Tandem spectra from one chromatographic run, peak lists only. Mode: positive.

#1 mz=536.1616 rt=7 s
147.065	4
149.044	71
167.054	16
207.033	1
221.083	12
223.062	8
225.042	7
239.094	6
281.050	71
283.030	2
299.060	100
326.964	7
341.016	8
344.975	34
355.072	2
359.027	12
415.034	18

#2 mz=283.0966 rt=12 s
171.042	1
173.012	2
188.047	1
191.023	26
199.073	1
201.018	6
212.068	1
229.922	1
242.114	3
254.102	13
266.102	1
283.097	100

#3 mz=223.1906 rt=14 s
96.117	3
111.092	31
113.143	22
115.096	3
123.065	2
126.056	4
137.115	3
138.024	3
139.119	15
149.085	10
152.193	18
153.156	6
153.998	3
155.028	3
161.132	4
163.183	7
164.194	3
165.148	8
166.116	7
167.068	3
176.209	2
177.014	100
178.122	20
179.020	3
180.176	32
181.164	5
182.150	6
187.204	3
191.151	6
195.183	6
196.081	7
205.115	69
206.193	51
207.067	16
208.019	3
209.075	4

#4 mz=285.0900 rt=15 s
98.984	2
116.968	3
124.999	5
128.953	7
144.927	2
160.976	8
172.030	1
173.038	4
175.028	3
191.023	4
193.021	13
200.070	2
201.068	9
203.018	2
214.064	7
215.047	2
222.968	11
224.881	3
229.025	5
229.923	2
232.075	2
238.063	2
241.094	39
242.093	2
242.191	1
243.173	3
244.085	2
244.114	2
256.098	94
257.953	2
268.097	5
268.206	2
281.107	4
282.989	1
283.122	7
285.094	100

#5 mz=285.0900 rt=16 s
122.084	1
142.991	2
147.179	1
158.134	1
161.048	1
169.171	2
186.970	2
190.056	1
200.070	2
201.039	8
202.141	2
203.007	1
214.064	3
223.136	1
225.223	3
227.283	5
228.115	2
229.062	5
238.279	2
239.282	7
240.207	5
241.112	20
243.089	8
244.130	7
248.264	1
248.983	3
251.164	1
253.253	3
256.088	100
256.946	5
258.087	5
266.208	4
267.163	28
268.140	18
281.120	2

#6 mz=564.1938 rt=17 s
157.023	27
206.154	20
206.995	21
223.200	15
253.075	26
267.271	35
277.148	21
293.231	14
296.060	18
313.345	16
339.245	17
347.099	16
365.209	27
369.375	16
392.471	22
404.238	17
423.186	27
434.250	28
437.220	14
459.391	26
466.534	19
478.568	44
479.268	46
481.862	23
483.347	40
487.732	15
500.945	17
504.323	24
518.191	53
519.337	79
520.280	22
521.227	41
522.114	24
527.705	17
546.324	95
547.302	100

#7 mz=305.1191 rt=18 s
121.018	4
136.953	16
143.964	4
164.014	5
167.060	4
183.928	5
185.053	5
189.139	6
190.048	6
191.079	15
192.212	7
206.041	6
213.991	4
218.939	100
220.022	9
228.146	6
229.120	4
230.077	11
232.957	11
234.024	75
242.155	6
244.056	6
245.135	40
246.147	4
247.099	17
248.010	4
259.295	23
261.172	33
262.207	69
263.066	5
274.180	6
275.998	7
277.112	10
287.126	72
288.182	48
288.932	6

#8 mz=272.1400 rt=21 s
98.975	14
116.986	1
140.995	1
142.003	2
143.999	1
144.019	1
158.022	6
169.026	1
184.037	4
185.045	6
186.053	7
187.041	2
188.068	3
197.043	2
203.032	3
212.068	100
227.067	2
228.087	25
229.045	4
229.073	1
229.095	79
230.079	3
238.084	2
270.074	2
272.138	35

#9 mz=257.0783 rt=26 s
98.975	7
116.985	1
154.003	2
169.026	4
171.042	1
172.049	1
173.057	1
185.021	1
185.045	1
187.037	26
190.059	1
195.042	4
197.032	1
197.057	2
198.065	1
200.056	1
209.032	1
213.052	1
213.076	3
214.084	1
214.953	1
215.068	1
216.076	1
216.099	1
223.048	4
225.064	2
228.086	6
240.098	1
255.063	1
257.078	100

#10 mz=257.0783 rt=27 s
81.005	1
117.087	3
123.123	2
137.949	2
141.146	2
142.980	5
160.990	2
169.091	4
170.122	2
171.035	3
173.061	21
184.180	2
185.143	3
186.133	7
195.066	4
197.199	3
199.045	10
200.092	7
211.206	3
212.047	8
213.168	21
214.104	9
215.209	8
215.909	22
220.183	3
222.101	2
225.254	2
228.060	100
229.029	7
230.113	2
238.116	19
239.171	25
240.176	24
242.029	2
253.170	5
254.064	2

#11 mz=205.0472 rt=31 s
107.109	3
116.017	1
135.130	2
144.162	2
144.993	8
147.184	1
149.010	5
161.080	6
162.103	1
163.144	10
164.004	100
182.236	1
188.215	6
190.152	2

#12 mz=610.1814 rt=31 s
149.044	18
167.055	4
221.083	28
225.042	2
239.094	14
266.998	4
268.977	1
281.050	14
285.009	28
299.061	20
326.964	1
339.034	1
344.975	5
355.068	100
359.030	1
373.076	1
400.983	8
415.035	9
418.992	6
425.325	6
489.055	2

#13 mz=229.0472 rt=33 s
83.018	1
85.092	2
88.087	1
89.078	2
113.059	1
116.043	1
117.050	2
125.150	2
128.014	2
135.110	1
141.133	3
142.158	3
151.110	2
155.040	4
156.938	5
158.156	1
158.822	3
164.962	2
169.023	3
171.017	2
172.015	3
173.210	2
184.035	2
185.023	20
186.069	3
188.017	17
193.000	7
193.921	2
197.081	2
199.139	4
201.060	7
211.054	22
212.024	100
212.855	4
214.150	2
226.255	2

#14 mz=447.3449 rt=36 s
99.096	8
111.110	2
141.027	42
148.964	5
166.997	3
273.018	3
276.158	2
289.037	71
292.154	2
298.107	1
307.233	28
317.296	2
322.869	1
340.004	2
341.022	2
342.251	2
343.046	11
349.278	1
358.930	3
360.983	1
366.224	2
384.240	3
384.864	2
386.891	6
390.350	2
396.850	3
401.049	2
402.059	5
403.056	10
404.205	4
405.901	2
411.101	1
429.012	15
430.205	12
431.069	100
432.204	2

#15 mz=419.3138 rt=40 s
85.109	13
95.053	2
127.108	62
148.973	9
184.859	1
207.003	2
265.236	5
275.041	100
289.204	5
293.186	35
296.127	3
304.245	1
306.114	2
321.222	1
331.033	3
332.863	1
334.188	7
334.947	2
337.180	2
355.182	2
356.215	3
357.197	2
359.165	4
359.915	3
361.021	4
361.935	2
373.164	2
374.142	4
375.001	6
375.937	3
376.926	4
378.828	1
383.254	4
384.109	2
401.159	20
402.220	5

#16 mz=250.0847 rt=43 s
119.134	2
138.107	5
153.083	2
160.152	2
165.132	4
168.162	3
176.100	5
177.172	4
179.174	11
189.976	16
191.247	5
204.112	3
205.179	18
206.015	83
207.025	100
208.073	17
214.127	12
215.094	3
223.000	3
232.133	45

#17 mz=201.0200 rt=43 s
98.961	2
98.974	1
100.956	7
111.044	3
113.059	2
113.107	3
114.115	26
115.980	8
116.972	3
117.979	2
118.943	2
118.967	18
125.972	18
128.962	2
133.990	7
136.954	5
137.107	4
139.987	14
140.995	12
142.003	63
142.032	2
154.964	1
157.026	100
159.006	55
159.969	82
160.013	39
169.002	1
170.009	17
173.992	19
175.037	10
177.980	25
185.032	14
191.024	1

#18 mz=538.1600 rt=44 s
118.984	4
146.037	3
147.064	7
149.044	88
150.043	15
151.041	28
152.098	4
167.055	17
184.829	4
209.198	4
221.082	12
223.064	13
225.059	7
226.046	4
235.070	3
239.091	5
240.060	3
281.049	66
282.050	24
283.047	71
299.060	84
300.060	43
301.057	100
324.761	4
328.963	7
343.013	12
344.971	16
345.975	14
346.973	27
359.023	6
361.024	20
415.030	10
416.038	13
417.033	72

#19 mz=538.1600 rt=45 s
280.983	11
282.069	5
282.952	16
299.021	1
417.067	1
472.565	1
477.983	1
494.028	1
504.339	2
505.125	40
520.340	8
521.184	100
522.062	2

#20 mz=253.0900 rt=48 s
109.099	5
110.054	3
111.071	2
127.147	2
137.139	5
139.085	4
141.097	7
147.033	2
151.041	3
152.087	3
154.012	2
169.050	2
175.160	3
176.998	4
178.057	1
179.108	1
179.798	5
192.101	1
193.060	8
194.975	24
197.049	5
207.251	14
208.980	15
210.042	7
211.123	8
211.952	4
217.164	23
223.094	1
235.187	100
236.010	6

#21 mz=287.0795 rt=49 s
109.107	4
136.008	2
153.154	2
161.110	2
171.106	2
176.960	100
178.113	7
187.214	6
203.188	2
205.084	22
209.137	3
212.251	3
213.196	2
215.026	2
217.183	3
219.262	3
225.043	5
226.020	1
227.026	38
228.109	2
229.009	4
230.111	5
240.143	2
242.101	11
243.115	2
243.999	4
244.995	11
246.044	8
251.130	2
258.112	8
259.986	3
268.243	2
269.159	15
270.101	15
270.852	4
274.017	2

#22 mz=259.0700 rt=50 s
115.147	7
145.035	3
149.154	7
164.164	10
171.038	22
174.034	14
175.040	12
185.156	12
189.140	6
199.109	18
201.199	16
202.165	3
202.903	4
214.043	33
215.234	43
217.035	14
217.905	41
223.245	12
227.130	14
229.261	7
230.182	100
231.119	16
231.974	5
241.159	49
242.168	60

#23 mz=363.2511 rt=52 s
99.060	25
144.026	1
149.023	16
205.059	7
222.767	2
232.132	1
233.217	3
245.091	3
247.063	100
265.125	15
265.975	2
281.104	3
284.191	3
289.173	1
300.278	1
303.160	5
303.944	2
307.193	1
309.277	1
319.011	6
319.963	5
321.350	1
321.970	2
327.316	4
328.159	2
345.092	29
346.034	8

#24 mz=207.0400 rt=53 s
95.088	14
97.071	9
119.156	7
123.079	8
124.969	15
131.057	22
147.052	42
151.125	47
161.208	17
164.187	10
165.078	39
166.085	55
189.061	100

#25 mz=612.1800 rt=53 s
97.904	3
103.100	3
149.044	21
151.041	4
167.053	5
221.082	28
222.083	7
223.079	9
239.092	12
240.094	5
281.050	13
282.051	5
283.046	7
285.008	22
286.010	11
287.005	17
299.060	12
301.058	9
306.789	3
308.207	3
346.970	6
355.068	51
356.068	36
357.066	100
401.985	6
402.982	11
416.039	5
417.031	13
420.988	9
423.914	3
426.687	3
431.307	3
451.812	4
560.448	3

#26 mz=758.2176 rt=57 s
123.006	6
149.044	66
172.033	5
184.072	10
221.084	37
225.041	35
239.094	14
264.126	6
281.050	70
285.011	13
299.060	100
316.864	6
341.015	55
344.974	21
355.068	40
359.027	65
415.035	55
427.775	6
429.088	17
635.697	6
670.357	7

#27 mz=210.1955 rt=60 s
99.057	4
138.029	4
139.162	44
141.037	4
147.174	4
150.117	42
151.056	9
153.096	6
164.154	4
165.167	100
166.012	8
167.156	21
168.082	5
169.099	3
180.053	1
182.119	5
184.002	2
193.149	5

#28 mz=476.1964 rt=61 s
169.072	3
221.071	5
248.277	1
252.032	1
257.972	2
260.199	1
295.123	11
301.200	1
312.081	1
339.299	1
341.032	2
355.165	2
367.270	1
369.070	33
370.786	2
377.165	2
379.356	2
387.933	1
395.330	4
397.146	1
398.204	1
403.922	1
413.274	10
414.121	1
428.029	1
431.198	5
432.052	3
434.838	3
443.114	7
444.026	2
451.812	1
456.238	1
456.893	1
458.187	14
459.163	100
460.027	4

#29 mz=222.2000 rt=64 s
95.093	3
120.089	4
122.050	2
124.113	4
149.078	7
150.110	7
151.146	16
152.077	5
158.955	7
161.974	14
164.078	3
166.901	16
177.172	43
178.093	100
179.005	6
180.215	5
181.000	27
182.065	7
186.108	10
190.148	5
196.036	6
199.186	24
204.063	65
205.203	31

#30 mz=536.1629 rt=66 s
147.065	3
149.044	57
167.055	13
221.083	10
223.062	10
225.042	4
239.094	5
281.050	74
283.029	1
297.079	2
299.060	100
326.964	6
341.016	9
344.975	23
355.068	2
359.027	16
415.035	44
503.102	2

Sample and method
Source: Mus musculus
Acquired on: LTQ Orbitrap Velos
Preparation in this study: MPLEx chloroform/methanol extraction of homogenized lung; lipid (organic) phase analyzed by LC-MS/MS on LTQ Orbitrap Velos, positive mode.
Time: 4 days
Material: lung
Method: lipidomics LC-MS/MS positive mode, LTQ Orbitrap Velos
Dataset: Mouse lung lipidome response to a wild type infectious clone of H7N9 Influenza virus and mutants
